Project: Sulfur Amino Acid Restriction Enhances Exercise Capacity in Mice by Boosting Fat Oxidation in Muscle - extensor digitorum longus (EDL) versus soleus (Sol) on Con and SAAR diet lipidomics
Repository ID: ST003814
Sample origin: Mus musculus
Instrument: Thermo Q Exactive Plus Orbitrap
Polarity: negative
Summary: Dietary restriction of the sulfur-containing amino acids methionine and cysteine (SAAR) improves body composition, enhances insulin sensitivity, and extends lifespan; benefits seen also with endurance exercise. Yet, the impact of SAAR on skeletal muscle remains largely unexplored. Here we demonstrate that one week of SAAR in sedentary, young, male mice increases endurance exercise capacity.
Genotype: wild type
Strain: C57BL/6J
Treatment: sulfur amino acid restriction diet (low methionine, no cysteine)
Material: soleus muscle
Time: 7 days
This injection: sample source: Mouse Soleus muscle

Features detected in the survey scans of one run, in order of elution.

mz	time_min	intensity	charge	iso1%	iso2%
326.188	13.99	2.6e5	-	-	-
675.629	13.99	2.3e5	-	-	-
846.566	13.99	2.2e5	-	-	-
733.600	13.99	1.7e5	-	-	-
751.578	14.01	3.2e5	1	53	-
793.627	14.01	2.9e5	1	54	-
597.486	14.01	1.9e5	-	-	-
779.595	14.01	1.7e5	-	-	-
533.421	14.03	8.4e5	1	35	-
797.602	14.03	7.7e5	-	-	-
823.621	14.03	5.0e5	-	-	-
991.491	14.03	4.5e5	-	-	-
745.408	14.03	4.0e5	1	37	-
768.554	14.03	3.5e5	-	-	-
663.629	14.03	3.1e5	1	50	-
223.028	14.03	2.9e5	-	-	-
744.593	14.03	2.2e5	-	-	-
925.594	14.03	2.0e5	-	-	-
828.574	14.03	1.8e5	1	74	-
938.385	14.03	1.8e5	-	-	-
839.618	14.06	7.1e5	-	-	-
825.503	14.06	5.8e5	1	50	-
814.601	14.06	5.8e5	1	27	-
709.430	14.06	5.3e5	-	-	-
948.592	14.06	3.9e5	1	76	-
825.634	14.06	3.1e5	-	-	-
862.430	14.06	3.0e5	1	65	-
309.101	14.06	2.6e5	-	-	-
965.763	14.06	1.7e5	-	-	-
748.328	14.08	1.1e6	1	29	-
763.200	14.08	1.1e6	-	-	-
871.624	14.08	5.4e5	1	57	-
601.428	14.08	4.1e5	1	61	-
862.562	14.08	3.4e5	-	-	-
501.415	14.08	3.1e5	-	-	-
593.588	14.08	2.8e5	-	-	-
815.561	14.08	2.2e5	-	-	-
460.330	14.08	1.9e5	-	-	-
896.540	14.08	1.8e5	-	-	-
696.631	14.08	1.7e5	-	-	-
753.700	14.08	1.6e5	-	-	-
715.568	14.08	1.3e5	1	63	-
496.282	14.10	8.7e5	1	31	-
888.620	14.10	5.2e5	-	-	-
556.302	14.10	3.0e5	-	-	-
405.037	14.10	2.7e5	-	-	-
952.584	14.10	1.8e5	-	-	-
862.595	14.10	1.6e5	-	-	-
476.275	14.13	1.0e6	1	23	-
845.516	14.13	8.5e5	-	-	-
700.907	14.13	7.6e5	-	-	-
540.270	14.13	2.7e5	-	-	-
776.582	14.13	2.7e5	-	-	-
777.588	14.13	2.5e5	-	-	-
536.295	14.13	2.4e5	-	-	-
682.286	14.13	1.8e5	-	-	-
561.453	14.13	1.6e5	-	-	-
328.236	14.13	1.3e5	-	-	-
456.087	14.15	7.8e5	1	26	-
699.730	14.15	7.4e5	1	28	-
561.525	14.15	5.2e5	1	40	-
456.270	14.15	3.8e5	-	-	-
820.510	14.15	1.7e5	-	-	-
560.279	14.15	1.6e5	-	-	-
588.477	14.15	1.3e5	-	-	-
750.669	14.15	1.3e5	-	-	-
567.512	14.17	3.5e5	1	49	-
655.420	14.17	3.5e5	1	39	-
612.522	14.17	2.3e5	-	-	-
547.400	14.17	1.5e5	-	-	-
874.579	14.19	1.0e6	1	55	-
768.531	14.19	8.3e5	1	42	-
778.560	14.19	5.6e5	1	43	20
746.641	14.19	3.8e5	-	-	-
553.283	14.19	3.2e5	-	-	-
802.601	14.19	3.1e5	-	-	-
862.539	14.19	2.2e5	-	-	-
709.641	14.19	1.4e5	-	-	-
718.539	14.22	5.7e5	1	45	-
407.389	14.22	3.0e5	-	-	-
577.448	14.24	4.7e5	1	44	-
851.523	14.24	3.2e5	1	75	-
775.616	14.24	3.0e5	1	52	-
582.510	14.24	3.0e5	-	-	-
625.428	14.24	1.6e5	-	-	-
758.613	14.24	1.5e5	-	-	-
787.827	14.26	9.0e5	-	-	-
789.242	14.26	8.4e5	1	49	10
930.580	14.26	4.2e5	1	55	-
824.537	14.26	3.3e5	1	49	50
395.353	14.26	3.2e5	-	-	-
888.446	14.26	1.7e5	-	-	-
687.544	14.26	1.7e5	-	-	-
847.802	14.26	1.4e5	-	-	-
639.592	14.26	1.4e5	-	-	-
672.498	14.29	9.5e5	1	41	19
915.598	14.29	8.9e5	-	-	-
758.512	14.29	5.1e5	-	-	-
339.529	14.29	2.7e5	-	-	-
834.567	14.29	2.0e5	1	62	-
